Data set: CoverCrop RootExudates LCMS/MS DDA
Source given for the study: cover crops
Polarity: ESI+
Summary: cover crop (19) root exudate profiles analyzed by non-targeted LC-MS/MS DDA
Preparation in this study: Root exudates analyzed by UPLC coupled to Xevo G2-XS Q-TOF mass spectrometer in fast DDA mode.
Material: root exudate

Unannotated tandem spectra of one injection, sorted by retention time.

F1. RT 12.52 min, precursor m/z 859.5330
151.087   32
177.102   39
240.170   31
281.842   31
288.147   32
434.689   42
523.416   56
644.828   34
703.095   42
714.121   46
730.653   31
743.533   31
820.015   37
820.284   31
832.048   34
838.972   44
850.982   51
859.540   999

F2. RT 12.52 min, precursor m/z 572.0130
112.901   333
125.102   964
147.113   579
169.020   368
203.171   315
227.876   333
229.167   999
239.255   386
245.211   333
261.218   333
267.108   315
286.261   666
317.250   333
365.177   631
372.228   456
375.333   368
410.149   438
420.260   666
450.929   438
470.136   333
527.382   946

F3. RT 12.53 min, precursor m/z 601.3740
115.081   862
127.072   431
133.087   411
139.915   607
217.042   490
233.184   490
264.159   999
317.059   411
353.182   744
371.069   529
389.920   509
397.987   392
443.148   686
446.703   470
490.370   490
541.432   431
557.201   490
559.423   568
561.176   725
561.348   470
583.865   431
584.469   431

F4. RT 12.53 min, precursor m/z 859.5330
107.969   26
227.194   23
228.200   22
315.283   34
346.201   23
415.782   28
596.788   40
602.944   28
612.924   50
628.448   33
638.250   30
683.434   27
689.237   42
694.264   45
699.459   61
766.622   26
766.995   46
812.553   30
830.034   36
844.296   26
854.957   66
859.524   999

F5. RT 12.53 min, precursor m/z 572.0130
90.975   450
180.093   525
212.966   624
234.184   599
268.215   999
285.831   575
330.947   475
357.232   450
498.399   500
514.250   824
515.134   450
537.404   575
544.581   849
555.426   549

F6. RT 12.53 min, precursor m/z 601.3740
110.029   96
140.072   76
243.124   66
264.154   132
271.129   70
278.221   76
301.104   83
348.191   66
391.900   66
416.258   79
425.176   99
429.109   83
435.186   66
440.266   96
446.295   185
453.266   70
488.877   70
498.013   83
503.354   66
520.255   60
584.360   70
601.370   999

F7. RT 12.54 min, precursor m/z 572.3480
148.959   700
161.074   881
169.021   565
211.169   474
233.078   999
233.090   678
287.262   452
298.283   678
312.313   452
312.857   542
317.184   429
331.223   429
344.878   904
353.205   610
382.307   497
427.228   542
429.992   610
467.755   520
500.127   520
544.256   768
555.386   520
559.772   474

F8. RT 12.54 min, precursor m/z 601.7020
59.053   999
121.060   423
193.198   653
211.133   653
230.089   461
261.068   595
261.166   384
273.144   404
280.003   500
295.248   480
311.194   384
311.254   442
341.183   404
373.203   442
389.255   423
423.188   384
445.271   461
555.408   423
556.560   404
561.500   519
562.416   384
583.352   711

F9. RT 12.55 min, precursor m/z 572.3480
135.119   418
143.041   883
175.131   442
186.913   581
199.046   442
201.133   651
225.885   581
237.152   604
267.173   999
280.976   627
371.160   418
415.221   465
454.747   813
456.239   442
504.319   418
517.307   442
531.316   674
555.344   581
562.707   511

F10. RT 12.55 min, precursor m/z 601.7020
140.956   54
217.046   57
260.949   51
264.165   202
264.191   57
267.087   60
313.205   51
323.146   57
329.173   65
332.251   74
389.455   77
393.286   120
396.685   68
426.719   85
427.693   57
446.202   57
489.355   54
491.015   91
516.968   74
557.351   65
562.308   100
601.706   999

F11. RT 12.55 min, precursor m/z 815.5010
147.090   14
172.911   20
227.231   15
311.140   14
341.014   19
355.063   23
377.279   21
442.803   19
448.217   16
459.924   28
469.741   24
488.655   24
520.316   28
718.528   15
730.955   14
740.047   24
769.503   22
773.533   16
788.335   16
815.503   999

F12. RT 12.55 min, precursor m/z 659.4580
89.060   389
115.081   999
133.084   426
177.115   703
233.178   537
240.034   629
291.227   611
351.779   648
355.227   407
356.323   481
455.014   444
459.281   426
481.244   777
490.974   444
491.233   444
491.292   444
545.060   481
574.399   426
602.370   574
603.990   703
618.578   444
620.638   611

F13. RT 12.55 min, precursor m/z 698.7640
139.034   107
147.095   93
229.068   112
311.216   112
311.288   302
311.317   177
367.237   116
370.107   144
416.195   130
419.250   125
421.130   112
431.419   135
432.761   186
614.964   186
623.828   116
633.431   121
635.505   283
659.387   107
682.495   139
682.846   186
689.215   98
698.773   999

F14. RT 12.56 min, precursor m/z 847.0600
227.199   39
425.267   23
433.270   26
443.233   38
453.338   19
492.799   24
494.986   23
603.575   27
616.398   24
619.533   25
632.469   21
699.441   23
761.650   96
765.379   27
771.489   26
794.618   21
818.558   66
825.883   32
832.062   21
834.582   26
839.049   22
847.060   999

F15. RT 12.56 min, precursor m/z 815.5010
89.065   16
140.068   19
185.108   16
207.029   16
227.200   18
234.169   16
379.267   17
434.333   23
456.219   17
472.132   17
484.104   22
526.921   16
571.426   16
605.762   16
606.453   17
613.418   19
622.102   42
637.091   26
647.132   21
700.099   17
770.516   17
815.502   999

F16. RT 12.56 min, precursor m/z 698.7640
117.061   385
117.092   414
133.096   414
186.144   999
303.037   357
311.295   899
327.816   300
346.014   328
364.290   300
448.308   300
494.367   286
522.448   357
531.631   314
605.474   371
611.900   343
627.538   328
631.335   371
636.288   314
659.905   471
663.944   542
664.469   742
670.437   343

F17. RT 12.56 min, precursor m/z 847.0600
113.027   28
115.080   63
117.096   24
122.941   26
131.064   24
314.225   26
441.310   42
451.223   67
525.299   26
548.631   27
549.436   28
572.261   71
590.472   26
601.730   28
747.081   55
755.274   36
818.721   48
825.470   54
847.055   999

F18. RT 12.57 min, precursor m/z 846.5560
115.963   26
227.205   55
228.204   35
432.866   30
442.854   23
453.221   25
539.845   29
578.176   23
587.253   23
617.487   38
643.050   24
649.290   25
655.371   25
689.380   30
694.208   25
736.606   51
761.811   55
806.944   28
815.474   23
829.009   38
846.563   999

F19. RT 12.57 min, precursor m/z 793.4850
133.082   16
227.204   16
235.909   16
261.148   18
269.256   23
284.259   18
413.999   16
427.276   18
429.845   16
449.915   18
461.828   18
476.208   19
569.394   18
594.944   18
604.424   18
666.714   16
730.970   17
735.486   18
744.147   21
768.441   16
791.548   18
793.492   999

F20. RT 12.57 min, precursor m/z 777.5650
117.088   98
179.120   146
186.119   55
199.130   82
209.140   440
233.166   73
339.175   79
340.139   217
371.110   55
435.204   61
518.375   85
639.757   76
710.883   55
711.224   61
719.464   79
736.485   58
741.472   85
744.000   61
746.526   55
777.572   999

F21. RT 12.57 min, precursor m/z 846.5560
99.089   24
115.074   18
133.086   21
160.146   19
291.111   20
415.750   24
417.716   26
429.213   35
431.152   19
451.957   32
626.338   27
651.084   24
669.783   112
721.759   24
731.288   19
765.924   20
781.457   42
800.135   22
801.421   18
805.498   20
811.426   20
846.557   999

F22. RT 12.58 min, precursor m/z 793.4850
259.133   49
426.217   49
496.406   77
513.271   45
521.960   59
523.340   96
534.474   56
579.333   70
607.319   49
614.816   42
635.530   42
646.631   56
702.948   47
709.176   61
719.536   66
747.999   47
748.292   66
758.591   45
793.477   999

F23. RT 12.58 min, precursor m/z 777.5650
59.044   35
157.095   37
215.144   35
240.866   64
243.038   64
251.196   44
276.210   35
289.267   37
323.026   52
355.085   35
463.291   67
565.257   54
585.134   58
589.497   73
603.409   37
677.413   64
678.212   37
696.498   37
731.229   39
743.557   40
745.441   50
777.576   999

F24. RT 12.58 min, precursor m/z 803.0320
124.048   29
159.138   29
233.178   36
328.891   55
335.074   29
335.880   29
339.311   39
341.050   83
428.698   29
486.751   90
548.654   35
595.604   31
597.823   39
708.093   35
744.947   44
745.110   76
760.964   31
769.509   35
774.611   44
786.177   48
801.256   52
803.033   999

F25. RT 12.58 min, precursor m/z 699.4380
202.119   666
231.054   555
294.861   832
322.210   860
420.042   527
464.298   527
551.328   610
552.095   777
564.215   694
566.664   527
575.054   583
580.353   527
641.445   500
655.007   610
656.452   500
658.341   555
661.480   999
663.616   638
667.235   500
680.104   583
681.410   500
682.448   638

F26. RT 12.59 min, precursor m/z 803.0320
148.963   24
233.811   29
387.033   23
435.294   32
531.690   41
551.232   21
622.048   39
739.485   25
773.983   21
795.490   29
803.035   999

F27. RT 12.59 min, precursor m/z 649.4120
115.082   540
117.090   973
137.136   999
163.031   675
205.043   513
227.126   594
235.088   540
240.110   540
311.290   540
371.162   864
377.969   513
400.993   648
407.126   594
459.308   945
492.342   513
512.123   540
521.262   567
526.551   945
590.370   648
594.848   540
596.439   756
614.465   838

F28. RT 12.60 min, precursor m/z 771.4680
117.082   33
133.099   33
184.069   30
277.112   38
310.887   35
353.233   30
539.312   32
555.380   32
580.316   29
600.509   29
610.727   33
618.240   32
627.599   32
630.543   40
640.441   33
672.438   101
678.165   38
727.571   35
736.469   40
755.379   55
761.471   57
771.472   999

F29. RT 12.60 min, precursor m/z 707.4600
81.075   836
106.076   408
205.105   428
235.791   632
239.022   408
277.205   387
322.242   408
327.188   571
368.810   448
429.203   387
440.858   550
457.122   387
462.453   469
473.102   571
498.383   489
613.761   713
617.440   408
652.411   999
672.502   428
684.421   510
684.489   408
684.943   448

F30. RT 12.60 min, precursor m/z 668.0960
107.975   511
189.153   622
203.166   844
210.144   444
283.270   511
284.273   444
326.737   466
549.621   911
556.305   933
567.378   999
577.477   400
610.390   400
614.454   511
640.436   911

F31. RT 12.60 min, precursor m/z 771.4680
175.126   20
213.127   29
271.264   71
290.201   21
313.299   27
322.996   21
337.219   35
393.043   20
402.990   26
433.231   29
556.100   26
582.768   35
620.299   21
641.929   20
684.433   27
687.122   39
703.366   23
724.487   22
728.546   25
754.885   35
769.494   22
771.475   999

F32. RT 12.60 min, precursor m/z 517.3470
151.112   351
152.991   518
166.163   333
189.171   740
208.101   629
227.115   370
229.055   869
257.925   407
265.140   444
265.251   500
291.935   999
308.108   388
361.284   351
379.144   925
387.172   536
414.905   444
445.297   351
460.220   333
479.953   333
499.277   370
501.401   333
511.161   370

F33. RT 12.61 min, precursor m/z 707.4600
103.039   634
238.176   463
284.293   487
289.169   731
326.852   658
367.264   512
395.141   560
421.240   877
441.303   487
533.386   463
553.475   463
554.287   634
592.998   487
616.422   512
616.447   487
633.431   877
662.432   536
666.422   780
667.373   487
669.491   999
676.493   463
687.045   512

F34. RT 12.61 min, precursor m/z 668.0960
57.074   439
85.071   500
284.260   231
284.274   256
295.203   524
297.140   341
312.309   244
347.181   329
372.965   317
373.045   451
375.158   256
402.077   231
417.779   646
428.872   280
431.929   353
527.348   292
570.855   329
586.958   231
588.145   268
598.884   256
640.429   402
650.413   999

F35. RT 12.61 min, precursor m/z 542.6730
135.116   39
237.019   45
250.168   41
302.928   33
335.221   54
344.072   43
375.342   76
412.280   89
432.843   43
481.338   45
503.208   63
506.365   41
516.292   58
542.681   999

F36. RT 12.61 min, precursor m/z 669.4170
182.159   234
209.051   370
249.096   222
447.020   247
502.306   247
534.310   333
539.122   247
571.480   543
573.492   222
596.342   222
629.035   370
638.425   370
640.096   999
641.435   727
650.406   222
651.444   247
664.505   259

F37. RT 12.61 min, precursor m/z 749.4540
103.047   27
223.097   38
274.119   67
289.108   51
316.782   42
323.148   36
365.287   24
436.123   32
453.326   35
519.240   26
567.374   52
586.009   52
587.827   52
615.037   31
629.089   34
703.432   26
704.499   66
708.393   32
708.456   34
744.849   27
749.465   999

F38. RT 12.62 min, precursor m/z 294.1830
95.049   328
107.065   531
125.015   406
132.091   578
150.076   937
153.049   312
165.034   671
165.156   297
205.953   312
209.119   624
209.135   796
210.131   328
223.138   297
234.816   312
238.134   328
238.161   312
249.109   406
252.956   999
253.947   406
254.128   796
265.182   406
294.186   905

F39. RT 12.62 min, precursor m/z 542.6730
119.082   510
155.010   468
255.987   701
313.199   404
327.197   510
349.292   999
440.971   489
455.216   382
464.863   723
469.307   638
515.246   382
537.646   765
540.943   382

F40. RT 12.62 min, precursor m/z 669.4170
227.194   52
283.271   41
311.296   39
357.225   58
359.289   39
371.127   41
379.242   39
389.189   47
393.242   43
418.293   45
495.999   54
517.269   67
577.468   54
586.962   67
617.320   60
621.302   47
641.418   47
641.458   84
641.935   118
642.267   43
642.432   54
669.419   999

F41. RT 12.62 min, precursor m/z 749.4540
174.041   36
175.131   36
227.194   34
319.006   38
323.133   50
335.263   119
337.154   36
363.252   36
406.202   33
434.249   40
455.134   45
502.223   31
633.371   38
666.140   50
668.968   38
702.705   40
704.398   33
714.497   45
721.509   34
722.434   36
732.502   57
749.465   999

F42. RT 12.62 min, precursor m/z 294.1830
69.047   477
91.053   863
95.046   409
105.070   886
109.066   636
109.105   454
131.979   500
133.070   999
135.089   931
147.116   454
161.108   409
173.095   431
200.134   409
207.995   431
208.103   818
209.120   545
248.134   454
252.973   818
253.039   477
254.145   636
266.030   545
279.199   863

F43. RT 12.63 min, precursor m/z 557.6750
107.972   177
111.118   301
136.969   157
214.970   144
222.143   164
222.197   131
225.162   484
257.112   235
261.019   131
318.247   216
356.225   249
387.234   268
428.226   118
473.335   124
510.337   144
518.331   124
519.518   177
520.368   124
524.833   216
557.681   999

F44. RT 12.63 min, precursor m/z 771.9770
73.062   33
184.074   26
233.058   42
255.958   26
265.175   73
329.296   37
361.130   36
369.136   32
410.927   26
460.787   29
477.060   46
561.301   32
598.413   26
669.109   44
686.105   62
695.171   40
727.075   33
736.023   44
755.370   26
755.462   28
764.580   34
771.980   999

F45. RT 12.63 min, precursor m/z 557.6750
95.084   488
100.115   463
133.087   488
147.002   488
216.932   488
222.152   999
247.207   609
277.144   463
280.105   561
298.988   536
307.071   561
381.255   682
455.338   488
477.046   512
482.017   877
505.302   488
541.390   488
555.450   512

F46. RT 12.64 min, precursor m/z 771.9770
175.102   58
221.092   116
233.181   42
244.137   36
262.873   50
295.103   42
506.858   40
521.059   38
539.482   74
561.364   54
600.396   52
601.440   44
771.977   999

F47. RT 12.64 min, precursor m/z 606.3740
67.054   767
91.060   952
161.132   511
268.874   418
287.025   999
335.219   488
338.836   720
346.254   441
406.286   418
420.235   441
433.183   465
438.250   418
439.259   627
494.099   650
537.674   465
577.402   418
588.497   581
591.355   557
594.994   465

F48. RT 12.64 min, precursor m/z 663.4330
89.060   431
111.122   999
116.996   372
123.118   372
173.097   470
263.240   725
267.809   392
293.223   705
311.299   823
327.247   646
377.026   392
378.251   450
389.260   392
405.067   392
410.249   529
442.981   372
455.284   509
515.069   960
607.370   627
608.374   431
634.621   411
635.405   411

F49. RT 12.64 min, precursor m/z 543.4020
140.066   742
204.177   514
206.174   514
221.186   628
227.928   685
234.160   600
283.844   685
309.177   685
317.161   600
324.322   571
327.210   770
331.161   742
343.147   999
398.393   542
456.946   514
474.900   971

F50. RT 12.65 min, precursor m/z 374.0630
73.046   235
73.054   87
74.052   139
133.009   115
156.134   75
171.128   154
181.050   157
215.140   78
233.139   72
252.971   84
267.001   812
267.999   999
268.013   617
268.997   588
269.999   63
270.010   75
275.161   78
289.147   69
315.162   81
356.067   187
357.051   78
357.067   210

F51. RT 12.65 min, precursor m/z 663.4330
159.148   372
223.073   440
291.221   356
295.005   457
329.027   406
333.144   356
348.183   694
371.817   440
392.113   322
393.386   423
403.246   339
438.035   356
477.337   406
480.455   423
495.258   660
503.145   423
517.561   406
548.013   559
551.335   644
607.396   999
610.317   339
661.408   356

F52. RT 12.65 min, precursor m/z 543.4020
133.085   531
139.921   701
161.049   446
165.094   531
190.107   382
231.996   404
250.149   531
262.160   382
318.169   489
358.233   382
396.986   999
410.955   510
462.968   446
476.214   382
501.223   425
502.352   829

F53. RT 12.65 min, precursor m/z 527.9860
139.925   805
155.106   500
177.116   527
300.967   583
327.258   555
329.218   944
331.786   722
335.263   555
371.799   611
383.064   999
385.916   722
447.358   555
456.431   527
457.239   583
492.303   583

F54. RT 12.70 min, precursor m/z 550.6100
109.101   428
124.127   259
182.064   389
222.040   324
222.895   376
225.139   285
247.072   259
265.125   233
286.170   324
298.349   389
313.076   246
324.289   999
350.109   337
357.859   233
363.246   233
376.355   233
407.195   376
407.301   337
465.478   324
471.418   363
487.296   233
533.028   285

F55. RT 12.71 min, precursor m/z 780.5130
101.088   19
175.131   21
184.079   19
251.177   22
257.223   19
296.179   29
299.088   25
372.096   28
417.031   23
427.233   22
429.110   24
503.289   24
504.366   26
568.307   24
568.364   26
607.348   22
607.531   23
611.371   21
659.172   26
750.988   22
753.985   36
780.517   999

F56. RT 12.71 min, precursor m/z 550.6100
89.063   471
144.083   999
181.090   449
193.126   281
203.082   314
229.047   303
233.075   213
260.088   370
262.140   247
298.345   202
341.120   202
353.218   224
370.239   292
383.154   393
415.297   236
418.290   314
431.293   224
506.433   236
516.387   326

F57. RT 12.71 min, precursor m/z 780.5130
96.913   16
184.077   34
302.188   22
381.013   16
446.548   23
482.975   21
531.264   16
558.406   26
586.973   28
600.315   16
657.355   17
693.940   18
707.762   16
713.594   24
722.484   16
780.515   999

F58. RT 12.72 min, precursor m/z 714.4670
133.083   170
172.081   198
195.003   226
267.193   170
271.264   170
292.200   264
331.192   245
386.063   198
462.397   321
487.089   226
499.415   226
518.703   339
544.856   999
546.315   188
585.377   217
605.384   217
605.767   226
608.980   179
631.433   810
681.302   188
685.409   179
701.568   207

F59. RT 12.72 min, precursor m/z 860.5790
380.783   41
434.966   43
439.249   52
573.967   79
578.473   43
627.046   43
635.758   137
644.897   39
679.976   64
695.311   49
715.496   56
735.056   73
741.631   47
748.395   43
764.952   47
774.515   41
820.948   47
823.498   39
860.572   999

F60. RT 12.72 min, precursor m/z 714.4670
175.129   43
179.134   51
186.118   45
209.108   43
210.150   45
227.073   41
238.985   45
249.175   43
283.166   55
307.221   315
318.280   47
471.148   43
491.279   75
517.452   43
571.186   70
573.384   45
610.327   111
618.262   58
644.170   68
651.097   51
680.407   55
714.460   999

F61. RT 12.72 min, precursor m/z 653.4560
117.100   165
151.073   210
175.135   158
235.056   428
265.140   158
321.203   188
349.169   173
431.776   188
476.301   188
504.325   428
505.327   218
506.357   285
512.505   188
525.332   233
526.677   353
531.216   248
572.242   188
599.501   188
608.390   323
611.997   188
627.416   158
653.458   999

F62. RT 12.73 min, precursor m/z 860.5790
117.088   642
221.096   713
421.223   785
451.047   857
525.232   642
634.886   749
674.442   642
683.395   713
694.092   749
706.603   963
796.446   642
798.113   927
819.550   999
820.037   642
852.011   821

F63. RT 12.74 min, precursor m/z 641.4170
339.013   865
395.118   999
455.306   615
471.683   653
490.364   653
596.497   769
